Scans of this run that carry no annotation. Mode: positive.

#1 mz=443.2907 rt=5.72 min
[119.088, 6],[123.043, 9],[149.098, 7],[175.110, 6],
[187.148, 6],[197.077, 6],[235.108, 7],[237.197, 7],
[253.195, 6],[271.226, 8],[272.224, 6],[285.185, 9],
[441.295, 10],[443.290, 100]

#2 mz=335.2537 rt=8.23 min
[277.104, 4],[277.139, 8],[277.174, 6],[333.160, 4],
[333.205, 6],[335.252, 100]

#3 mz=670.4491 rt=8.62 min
[123.041, 6],[137.057, 4],[179.067, 2],[181.082, 5],
[197.075, 3],[237.107, 3],[251.124, 2],[253.103, 2],
[255.122, 2],[295.145, 3],[329.156, 3],[397.175, 2],
[650.645, 3],[670.451, 100]

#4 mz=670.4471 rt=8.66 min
[123.038, 9],[137.054, 5],[181.082, 4],[193.081, 3],
[197.076, 5],[209.074, 5],[237.111, 5],[239.120, 3],
[277.135, 4],[295.152, 5],[349.234, 3],[667.462, 4],
[668.484, 3],[670.448, 100]

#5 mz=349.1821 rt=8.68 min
[97.065, 6],[123.039, 6],[163.066, 5],[221.113, 5],
[293.138, 11],[349.180, 100]

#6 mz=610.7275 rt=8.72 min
[123.041, 40],[137.055, 17],[177.086, 15],[181.081, 19],
[193.082, 28],[195.097, 19],[197.077, 19],[200.949, 36],
[209.079, 15],[221.109, 11],[237.107, 17],[295.149, 16],
[607.409, 12],[610.723, 100]

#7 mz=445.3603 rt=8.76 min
[123.041, 11],[125.018, 4],[137.057, 5],[177.086, 4],
[181.080, 8],[184.885, 4],[197.073, 4],[209.075, 5],
[221.109, 4],[223.089, 4],[235.126, 5],[255.116, 4],
[443.341, 9],[445.360, 100]

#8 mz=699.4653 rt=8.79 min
[123.039, 2],[179.064, 2],[193.084, 3],[195.095, 2],
[197.074, 4],[209.078, 2],[226.949, 3],[237.106, 2],
[253.102, 3],[674.103, 2],[674.427, 2],[697.197, 2],
[697.447, 3],[699.470, 100]

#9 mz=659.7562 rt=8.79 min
[123.038, 8],[179.061, 7],[181.081, 7],[193.080, 6],
[195.100, 6],[197.074, 11],[252.872, 10],[282.277, 5],
[311.141, 6],[320.863, 6],[657.358, 9],[657.411, 12],
[657.464, 12],[659.757, 100]

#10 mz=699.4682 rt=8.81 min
[123.040, 3],[137.055, 2],[163.070, 2],[181.082, 2],
[193.081, 2],[195.093, 2],[209.074, 2],[226.946, 2],
[253.101, 2],[369.182, 2],[674.439, 3],[696.419, 1],
[697.435, 3],[699.467, 100]

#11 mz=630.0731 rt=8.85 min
[123.039, 22],[137.056, 14],[179.068, 6],[181.084, 9],
[193.080, 9],[195.096, 6],[237.108, 9],[253.135, 8],
[255.120, 11],[295.156, 8],[311.142, 7],[331.101, 11],
[627.454, 7],[630.072, 100]

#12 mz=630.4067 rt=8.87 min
[123.041, 24],[137.056, 9],[181.080, 12],[193.083, 8],
[195.097, 8],[197.077, 9],[209.075, 8],[237.106, 11],
[267.116, 8],[271.115, 7],[323.145, 7],[329.149, 9],
[628.399, 10],[630.405, 100]

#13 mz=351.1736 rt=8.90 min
[123.041, 15],[137.054, 6],[163.070, 7],[179.065, 7],
[181.079, 12],[209.077, 8],[221.110, 8],[223.091, 10],
[230.135, 7],[291.116, 7],[291.150, 8],[293.132, 7],
[295.148, 8],[349.179, 100]

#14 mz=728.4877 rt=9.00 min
[123.040, 3],[137.054, 2],[181.082, 1],[193.078, 1],
[195.098, 1],[209.078, 2],[211.092, 2],[237.108, 2],
[239.122, 1],[252.874, 2],[329.151, 1],[726.216, 1],
[726.961, 1],[728.487, 100]

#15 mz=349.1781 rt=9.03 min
[179.066, 6],[193.081, 4],[223.092, 4],[291.151, 9],
[293.128, 7],[347.178, 8],[347.208, 9],[347.251, 6],
[349.180, 100]

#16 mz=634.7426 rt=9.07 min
[123.040, 6],[123.080, 4],[137.056, 4],[181.082, 5],
[193.081, 5],[195.095, 5],[197.075, 8],[211.092, 7],
[237.110, 4],[329.151, 6],[631.453, 6],[631.898, 5],
[632.147, 8],[634.741, 100]

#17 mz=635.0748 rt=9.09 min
[123.039, 10],[179.062, 7],[184.888, 7],[193.079, 10],
[223.092, 7],[226.947, 12],[294.861, 11],[313.157, 7],
[329.151, 11],[631.900, 7],[632.411, 15],[633.137, 12],
[633.487, 11],[635.075, 100]

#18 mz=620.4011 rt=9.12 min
[331.949, 11],[351.957, 8],[353.951, 7],[393.966, 18],
[413.970, 13],[415.967, 12],[455.984, 23],[475.988, 23],
[477.984, 35],[539.999, 100],[541.002, 13],[558.010, 33],
[617.467, 8],[620.401, 53]

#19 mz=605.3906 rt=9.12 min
[123.039, 5],[137.056, 7],[183.061, 4],[193.083, 4],
[197.079, 4],[200.949, 15],[209.074, 3],[211.090, 4],
[253.099, 4],[253.139, 3],[311.140, 4],[329.149, 3],
[603.474, 7],[605.390, 100]

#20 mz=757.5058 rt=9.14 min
[123.040, 1],[137.054, 1],[181.081, 1],[195.095, 1],
[197.075, 1],[211.088, 1],[226.951, 1],[237.104, 1],
[267.113, 1],[369.182, 1],[698.457, 1],[755.227, 1],
[755.466, 1],[757.507, 100]

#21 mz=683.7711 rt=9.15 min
[123.038, 5],[137.056, 6],[179.068, 3],[195.098, 3],
[235.131, 4],[237.104, 4],[239.084, 3],[253.098, 3],
[255.116, 4],[295.150, 3],[307.146, 3],[325.153, 3],
[681.431, 3],[683.775, 100]

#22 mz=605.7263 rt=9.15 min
[123.040, 10],[137.053, 7],[181.080, 12],[197.074, 10],
[200.950, 39],[209.077, 7],[267.113, 6],[295.147, 7],
[305.137, 6],[341.155, 7],[473.392, 8],[603.446, 10],
[603.480, 14],[605.722, 100]

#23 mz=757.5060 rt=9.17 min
[123.038, 1],[137.055, 1],[181.081, 1],[197.076, 1],
[209.074, 1],[223.090, 1],[226.951, 1],[237.104, 1],
[251.121, 1],[267.115, 1],[755.222, 1],[755.372, 1],
[755.478, 1],[757.507, 100]

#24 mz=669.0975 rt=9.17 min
[123.040, 8],[137.054, 4],[181.083, 5],[184.885, 4],
[195.096, 5],[209.077, 3],[665.939, 6],[666.194, 8],
[666.443, 12],[666.688, 11],[666.941, 5],[667.188, 3],
[667.345, 3],[669.097, 100]

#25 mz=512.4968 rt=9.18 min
[123.040, 12],[137.055, 8],[181.079, 8],[193.079, 8],
[197.073, 7],[228.228, 12],[255.117, 8],[256.260, 100],
[257.263, 17],[274.273, 8],[283.259, 100],[284.262, 22],
[311.288, 11],[512.496, 81]

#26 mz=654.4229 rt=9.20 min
[123.040, 5],[137.057, 4],[179.065, 4],[181.079, 4],
[193.079, 3],[197.075, 3],[209.077, 4],[221.109, 2],
[223.091, 2],[237.107, 5],[251.123, 3],[252.874, 3],
[295.145, 3],[654.420, 100]

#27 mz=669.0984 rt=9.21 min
[123.040, 8],[181.083, 5],[226.948, 3],[237.110, 5],
[311.291, 4],[665.938, 8],[666.193, 11],[666.441, 17],
[666.688, 9],[666.946, 10],[667.190, 5],[667.359, 3],
[667.426, 4],[669.099, 100]

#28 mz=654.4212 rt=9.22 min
[123.040, 3],[137.053, 2],[181.081, 3],[197.075, 3],
[209.076, 3],[221.112, 2],[223.092, 2],[237.104, 2],
[249.106, 2],[253.100, 2],[279.155, 2],[295.146, 2],
[351.173, 2],[654.423, 100]

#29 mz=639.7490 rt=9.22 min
[121.058, 2],[123.039, 7],[137.055, 4],[195.097, 2],
[197.073, 2],[200.947, 4],[235.124, 2],[237.108, 2],
[269.129, 2],[283.260, 4],[293.168, 2],[637.359, 2],
[637.448, 3],[639.745, 100]

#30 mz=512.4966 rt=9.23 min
[123.040, 17],[137.053, 15],[181.081, 11],[195.099, 8],
[228.230, 14],[237.107, 12],[256.260, 89],[257.261, 16],
[267.118, 9],[283.260, 81],[284.264, 18],[311.291, 13],
[510.337, 10],[512.495, 100]

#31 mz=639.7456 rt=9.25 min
[123.041, 4],[137.054, 3],[181.080, 2],[195.096, 2],
[197.073, 2],[200.947, 3],[237.107, 2],[283.258, 3],
[307.182, 2],[311.289, 3],[637.291, 2],[637.336, 2],
[638.198, 2],[639.748, 100]

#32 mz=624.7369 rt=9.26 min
[393.962, 2],[455.981, 2],[475.988, 3],[477.980, 5],
[539.996, 12],[558.007, 4],[622.019, 100],[623.021, 16],
[624.736, 17]

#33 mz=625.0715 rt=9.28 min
[393.963, 3],[455.982, 2],[475.986, 2],[477.982, 4],
[539.996, 12],[558.008, 5],[622.019, 100],[623.022, 17],
[625.070, 18]

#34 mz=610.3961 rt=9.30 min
[123.040, 9],[137.053, 2],[179.066, 4],[181.082, 3],
[197.074, 2],[200.949, 15],[221.111, 3],[226.947, 3],
[255.118, 3],[267.116, 3],[329.150, 3],[608.148, 4],
[608.400, 3],[610.396, 100]

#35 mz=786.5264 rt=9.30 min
[137.055, 1],[175.128, 1],[184.883, 1],[237.104, 1],
[255.116, 1],[310.920, 1],[378.917, 1],[783.523, 7],
[783.859, 10],[784.192, 5],[784.414, 1],[784.525, 3],
[784.862, 2],[786.526, 100]

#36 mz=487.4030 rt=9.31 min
[123.039, 5],[137.056, 2],[179.067, 2],[181.081, 3],
[184.886, 4],[195.095, 3],[197.075, 6],[209.074, 5],
[221.110, 2],[255.119, 2],[353.187, 2],[485.351, 4],
[485.391, 14],[487.404, 100]

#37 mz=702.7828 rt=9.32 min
[123.040, 6],[158.959, 3],[193.080, 3],[209.073, 3],
[226.947, 4],[329.151, 3],[688.451, 3],[688.957, 2],
[699.458, 8],[699.705, 12],[699.959, 9],[700.206, 4],
[700.468, 4],[702.785, 100]

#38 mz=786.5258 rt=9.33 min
[123.039, 1],[137.055, 1],[181.080, 1],[237.102, 1],
[766.169, 1],[766.493, 2],[766.822, 1],[783.526, 5],
[783.856, 6],[784.198, 4],[784.524, 3],[784.860, 1],
[786.526, 100]

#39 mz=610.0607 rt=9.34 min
[121.060, 2],[123.038, 12],[137.055, 3],[165.047, 3],
[181.079, 4],[195.097, 4],[200.949, 30],[211.089, 4],
[223.091, 3],[237.106, 4],[336.925, 3],[608.148, 5],
[608.402, 3],[610.061, 100]

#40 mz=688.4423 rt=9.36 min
[121.061, 2],[123.040, 5],[137.055, 4],[181.082, 4],
[183.061, 2],[197.078, 2],[209.074, 2],[239.088, 2],
[251.117, 2],[367.158, 2],[685.418, 4],[685.512, 2],
[686.418, 3],[688.444, 100]

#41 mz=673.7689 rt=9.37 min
[123.040, 3],[181.081, 4],[193.079, 2],[197.075, 3],
[200.949, 11],[223.089, 2],[237.107, 3],[313.156, 2],
[329.151, 2],[671.344, 2],[671.509, 3],[671.920, 4],
[672.170, 6],[673.768, 100]

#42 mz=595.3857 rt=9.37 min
[123.038, 10],[137.055, 5],[181.082, 6],[184.885, 7],
[200.950, 4],[209.075, 3],[221.109, 3],[226.947, 4],
[237.105, 7],[252.871, 8],[320.858, 3],[351.174, 3],
[593.388, 3],[595.385, 100]

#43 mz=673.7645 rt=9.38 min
[123.039, 4],[137.054, 2],[181.079, 3],[197.073, 3],
[200.948, 5],[211.089, 2],[237.103, 3],[239.086, 2],
[329.150, 2],[336.921, 2],[671.342, 2],[671.404, 2],
[671.448, 2],[673.765, 100]

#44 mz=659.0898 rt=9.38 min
[123.039, 5],[181.078, 3],[184.884, 2],[197.073, 2],
[209.070, 2],[223.088, 2],[252.868, 2],[655.671, 2],
[655.938, 2],[656.175, 4],[657.354, 2],[657.417, 2],
[657.482, 4],[659.089, 100]

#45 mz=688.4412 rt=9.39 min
[123.040, 7],[137.054, 3],[181.078, 5],[193.079, 4],
[195.093, 5],[197.074, 7],[221.107, 4],[253.099, 3],
[329.148, 4],[355.066, 4],[644.417, 3],[685.421, 7],
[685.551, 3],[688.440, 100]

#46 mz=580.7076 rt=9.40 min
[123.039, 11],[137.053, 7],[181.079, 7],[184.885, 4],
[197.073, 7],[209.073, 8],[221.111, 4],[223.091, 9],
[235.126, 4],[237.105, 8],[265.095, 4],[279.116, 4],
[283.110, 4],[580.708, 100]

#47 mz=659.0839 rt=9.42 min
[123.037, 4],[181.078, 3],[195.093, 2],[197.070, 1],
[252.866, 2],[255.116, 2],[311.134, 1],[313.152, 2],
[639.139, 3],[655.671, 2],[655.926, 2],[657.342, 2],
[657.478, 3],[659.083, 100]

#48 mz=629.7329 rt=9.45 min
[123.036, 6],[137.052, 4],[179.061, 3],[181.077, 4],
[195.091, 2],[197.071, 2],[209.072, 3],[221.106, 2],
[313.150, 2],[329.145, 3],[627.474, 3],[627.881, 7],
[628.133, 10],[629.731, 100]

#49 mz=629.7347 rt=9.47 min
[123.038, 4],[137.053, 4],[181.076, 3],[195.094, 2],
[209.071, 2],[211.087, 2],[251.117, 2],[255.110, 2],
[313.154, 2],[329.146, 2],[627.474, 2],[627.885, 6],
[628.139, 6],[629.735, 100]

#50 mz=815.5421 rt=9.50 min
[226.945, 1],[812.523, 1],[815.543, 100]

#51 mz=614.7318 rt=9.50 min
[123.039, 3],[137.053, 3],[181.080, 4],[193.079, 2],
[195.093, 2],[197.074, 2],[223.089, 2],[253.097, 2],
[255.113, 2],[295.144, 2],[611.412, 3],[611.907, 3],
[612.405, 3],[614.731, 100]

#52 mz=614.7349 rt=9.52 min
[123.039, 3],[137.055, 3],[181.082, 4],[195.099, 2],
[209.075, 2],[237.104, 3],[255.115, 3],[311.145, 2],
[329.153, 2],[611.418, 3],[611.916, 2],[612.405, 4],
[612.908, 2],[614.734, 100]

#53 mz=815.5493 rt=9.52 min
[123.040, 1],[137.058, 1],[158.962, 1],[181.080, 1],
[195.095, 1],[200.949, 1],[771.166, 1],[771.502, 1],
[815.549, 100]

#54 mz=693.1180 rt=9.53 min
[123.040, 3],[137.055, 1],[158.962, 1],[193.081, 1],
[195.096, 2],[197.075, 1],[216.918, 2],[226.950, 2],
[675.673, 2],[677.441, 2],[677.689, 2],[691.435, 2],
[691.524, 1],[693.116, 100]

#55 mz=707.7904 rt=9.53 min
[123.039, 4],[137.053, 2],[181.083, 2],[195.098, 2],
[197.078, 2],[200.951, 4],[209.074, 2],[226.948, 2],
[237.104, 2],[329.154, 2],[663.435, 1],[688.707, 1],
[705.486, 2],[707.792, 100]

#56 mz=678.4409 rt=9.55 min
[123.041, 3],[181.080, 1],[197.074, 2],[200.949, 7],
[209.074, 1],[251.120, 1],[666.441, 1],[675.428, 4],
[675.545, 2],[675.675, 5],[675.925, 2],[676.180, 2],
[676.454, 1],[678.441, 100]

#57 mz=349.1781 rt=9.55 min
[179.064, 4],[181.082, 3],[193.081, 4],[221.113, 3],
[235.090, 3],[289.136, 3],[291.115, 4],[291.150, 6],
[291.221, 3],[293.132, 5],[347.175, 4],[347.212, 5],
[347.257, 3],[349.180, 100]

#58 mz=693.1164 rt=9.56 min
[123.039, 3],[181.079, 1],[195.097, 1],[197.076, 4],
[221.113, 1],[226.948, 1],[237.103, 1],[329.147, 1],
[675.424, 2],[677.694, 1],[677.951, 2],[678.447, 1],
[691.473, 2],[693.116, 100]

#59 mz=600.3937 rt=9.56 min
[123.040, 6],[137.054, 3],[158.963, 3],[181.081, 4],
[195.098, 4],[197.077, 3],[200.950, 4],[226.947, 2],
[237.106, 4],[293.168, 2],[295.151, 2],[597.306, 3],
[597.437, 2],[600.393, 100]

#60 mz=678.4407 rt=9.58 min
[123.038, 2],[137.055, 1],[181.081, 2],[197.076, 1],
[200.949, 6],[209.075, 1],[255.114, 2],[675.473, 2],
[675.511, 2],[675.674, 2],[675.926, 2],[676.179, 1],
[676.479, 2],[678.440, 100]

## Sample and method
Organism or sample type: Mus musculus
Mass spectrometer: maXis
Preparation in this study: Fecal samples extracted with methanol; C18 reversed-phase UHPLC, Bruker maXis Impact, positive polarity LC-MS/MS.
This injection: method: C18 RP-UHPLC, positive mode, maXis Impact; extract: methanol; material: feces
Dataset: SEED Mouse Fecal
Tags: mouse, fecal, SEED
MassIVE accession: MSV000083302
